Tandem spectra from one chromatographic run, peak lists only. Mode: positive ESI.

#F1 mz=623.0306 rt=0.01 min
+++ (33-100%): 540.0055,623.0328. ++ (8-33%): 477.9899,558.0175,393.9718,455.9890,475.9960,415.9714,541.0109,331.9555,351.9575,395.9638,413.9770. + (0-8%): 329.9542,353.9626,560.0086,291.9374,287.9495,333.9513,457.9818,267.9395,478.9880.

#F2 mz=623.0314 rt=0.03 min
+++ (33-100%): 623.0315,540.0071,477.9876. ++ (8-33%): 558.0188,475.9932,455.9884,413.9757,393.9718,415.9732,541.0063,351.9606,289.9411,349.9597. + (0-8%): 331.9563,395.9681,290.9233,602.0062,478.9908,248.9807,457.9860,396.9425,246.9206.

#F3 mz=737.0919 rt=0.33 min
+++ (33-100%): 622.0290,116.0692. ++ (8-33%): 623.0337.

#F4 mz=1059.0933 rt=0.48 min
+++ (33-100%): 138.0904,121.0637,921.9979. ++ (8-33%): 139.0951,923.0089,122.0668,170.0591. + (0-8%): 925.0388,117.9995,103.0567,44.9755,123.0693,924.0280,204.0621.

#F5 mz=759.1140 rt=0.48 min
+++ (33-100%): 622.0286,138.0892. ++ (8-33%): 623.0336,121.0658,139.0932. + (0-8%): 622.1433,185.9523,443.0944,411.0574,624.0382,625.9367.

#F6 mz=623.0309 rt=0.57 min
+++ (33-100%): 623.0304,540.0042. ++ (8-33%): 477.9885,475.9958,558.0162,455.9853,393.9690,415.9714,351.9541,541.0065,413.9783,331.9585,354.9421,457.9814. + (0-8%): 416.9510,373.9643,353.9532,478.9893,309.9491,289.9466,204.9733,395.9709.

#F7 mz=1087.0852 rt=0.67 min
+++ (33-100%): 922.0106. ++ (8-33%): 923.0115,166.0871. + (0-8%): 120.0828,167.0888.

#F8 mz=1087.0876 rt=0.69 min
+++ (33-100%): 922.0085. ++ (8-33%): 923.0139,166.0863. + (0-8%): 120.0793.

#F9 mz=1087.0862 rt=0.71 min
+++ (33-100%): 922.0096. ++ (8-33%): 923.0065,166.0855,924.0214. + (0-8%): 120.0793,167.0907,466.5189,922.1362,149.0593.

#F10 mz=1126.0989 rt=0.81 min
+++ (33-100%): 205.0976,188.0706. ++ (8-33%): 922.0082,206.1004,189.0722. + (0-8%): 923.0126,189.1128,1036.1731,144.0742.

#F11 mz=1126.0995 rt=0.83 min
+++ (33-100%): 205.0971,188.0703. ++ (8-33%): 189.0740,922.0094,922.9972. + (0-8%): 144.0853,463.0048,118.8843,1030.9393.

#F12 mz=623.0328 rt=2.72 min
+++ (33-100%): 623.0324,540.0084,477.9903. ++ (8-33%): 393.9720,558.0165,475.9934,541.0127,455.9887,413.9824,331.9565. + (0-8%): 373.9661,332.9550,416.9818,289.9432,416.9521,415.9731,457.9792,208.9590,269.9360,204.9705,542.0089,125.9905.

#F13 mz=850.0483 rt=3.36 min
+++ (33-100%): 807.9970. ++ (8-33%): 810.0070,809.0094,634.0342,454.8965,646.8520,572.8963,189.0855,448.1803,217.0418,551.8771,234.0952,438.0000,479.1532,189.1237,382.1435,399.1270,326.8783,464.1989,459.2441,181.0649,171.0300.

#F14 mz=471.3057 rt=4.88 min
+++ (33-100%): 371.2157,324.2155,202.1058,101.0200. ++ (8-33%): 471.3029,123.1138,188.0915,149.0096,413.2602,184.1635,141.9610,302.1971,244.0621,84.0420,138.1241,255.1617,321.1385,99.0442,242.1405,171.1156,91.0571,100.0736.

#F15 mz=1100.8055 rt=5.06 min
+++ (33-100%): 560.9010,562.8950,542.9119,563.8933,540.9103,564.8945. ++ (8-33%): 538.9142,539.9297,561.8965,417.2584,982.3215,249.1598,923.0046,385.1684,601.9158,440.8163,562.9852,990.7316,352.9565,345.1833,538.9890,563.9903.

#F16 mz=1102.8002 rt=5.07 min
+++ (33-100%): 562.8954,564.8893,563.9000,560.8975. ++ (8-33%): 543.9118,540.9165,565.8906,542.9138,561.9011,541.9133,580.9042,560.4365,560.9570,860.7576,482.9486,457.1203,480.9221,566.7365,990.6755,483.7062,564.9600,638.5613.

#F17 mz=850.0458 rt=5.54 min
+++ (33-100%): 807.9984. ++ (8-33%): 207.1128,519.1597,790.7473,399.3212,290.9284,309.0048,558.2927,562.4996,521.1772,127.0816,256.9290,675.9950,423.3184,464.2541,539.0399,685.6579,731.3088,808.0972,685.0647,810.0479,469.1884.

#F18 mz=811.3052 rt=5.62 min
+++ (33-100%): 425.1364,426.1458. ++ (8-33%): 409.1603,427.1343. + (0-8%): 333.2051,411.1701,151.0307,120.8932,545.0846,347.1994,479.1183,366.2212,297.0500,382.2561,386.1525,427.2874,759.2395,410.1630,747.0253,430.3413,430.7002,357.0731.

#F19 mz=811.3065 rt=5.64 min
+++ (33-100%): 425.1359. ++ (8-33%): 426.1390,427.1418,195.1024. + (0-8%): 124.1187,423.9814,253.9396,469.1758,388.0062,426.9747,720.7842,111.0731,238.9682,347.1512,363.1955,728.9566,428.1297,461.9444,657.9354,396.2093,408.1284,775.2787.

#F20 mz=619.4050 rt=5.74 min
+++ (33-100%): 540.0062,477.9883. ++ (8-33%): 455.9897,558.0104,393.9710,331.9553,619.4047,475.9874,395.9648,289.9420,373.9647,435.9785,310.9962,254.9402,541.0083,505.0396,520.0934. + (0-8%): 149.0121,170.9700,415.9712,329.9605,191.9608.

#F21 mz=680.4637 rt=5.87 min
+++ (33-100%): 680.4634. ++ (8-33%): 152.1417,343.1477,209.1489,550.8076,401.1505,151.0012,325.1766,366.2665,555.0143,142.9432,437.2053,674.5951,481.1869,374.0531,438.1867,327.1834,266.0611,626.0601,558.5745,263.8737,322.8615.

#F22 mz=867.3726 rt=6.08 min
+++ (33-100%): 453.1670. ++ (8-33%): 454.1712,455.1682,437.1887. + (0-8%): 456.1656,863.0632,412.7516,438.1911.

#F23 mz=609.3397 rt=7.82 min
+++ (33-100%): 609.3419. ++ (8-33%): 109.1001,467.3747,112.1000,308.2716,493.1873,342.7946,168.0585,237.0883,312.2773,240.0943,496.9601,330.2003. + (0-8%): 232.9833,180.1378,278.1406,307.1697,464.2288,421.1253,593.4702,95.0825,573.0627.

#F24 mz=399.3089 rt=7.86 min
+++ (33-100%): 399.3070. ++ (8-33%): 111.0774,251.9227,98.9822,125.0062,296.3104,376.2250,131.9729,119.9552,236.1343,116.9566,196.8082,264.2679,184.0731,231.9982,308.2123,213.0540,340.3552,371.9688. + (0-8%): 293.3103,397.3418,213.0830.

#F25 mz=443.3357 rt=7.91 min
+++ (33-100%): 443.3342. ++ (8-33%): 283.2615,124.1188,110.0720,142.9458,284.2675,340.3139,440.3914,378.3140,370.2343,292.1133,192.0409,441.2303,441.4343,385.3407,440.4202,236.1772,260.1064,169.0781,300.2518,423.3844. + (0-8%): 423.1309.

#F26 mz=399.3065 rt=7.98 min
+++ (33-100%): 399.3074. ++ (8-33%): 101.0624,123.0821,159.0044,230.1819,254.2405,133.1010,209.0829,105.0642,123.1130,325.1766,204.1795,242.1994,326.2242,117.9670. + (0-8%): 95.0843,293.2182,393.9845,87.0524,184.0730,362.3359.

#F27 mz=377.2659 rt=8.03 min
+++ (33-100%): 96.0658,189.1618,317.2109,89.0538,296.0366,182.0784,100.0180,136.1200,302.2457,175.1094,183.0818,264.2679,149.0243,341.2137,70.0238,144.0791,184.0703,196.0948. ++ (8-33%): 195.0943.

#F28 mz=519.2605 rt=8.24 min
+++ (33-100%): 519.2601. ++ (8-33%): 251.0472,307.1155. + (0-8%): 99.0898,405.2740,364.1767,342.9380,313.1068,317.9478,154.9375,365.1833,204.1057,423.2531,252.0519,478.5787,177.1091,294.7964,191.9911,227.1579,313.1454,423.7726,396.3552.

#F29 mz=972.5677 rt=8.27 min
+++ (33-100%): 497.2786. ++ (8-33%): 498.2816,353.2855,365.1225,497.3632,538.2970,623.3676,520.2657,559.2562,299.2604,139.0578,185.0533,633.6234,825.0077,438.1911,722.1778,444.8156,500.2907,611.3213,644.0185,637.1710,968.6325.

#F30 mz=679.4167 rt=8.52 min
+++ (33-100%): 679.4144,184.0741. ++ (8-33%): 677.4038,353.2751,54.9955,414.2957,325.2736,269.1277,505.1158,323.1858,530.2657,451.9925,96.9230,675.4734,336.0085,442.9393,199.9582,311.8839,323.2225,597.9335,104.1087,676.6208.

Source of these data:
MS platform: maXis
Run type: blank
Title: CF Strains ASM Media
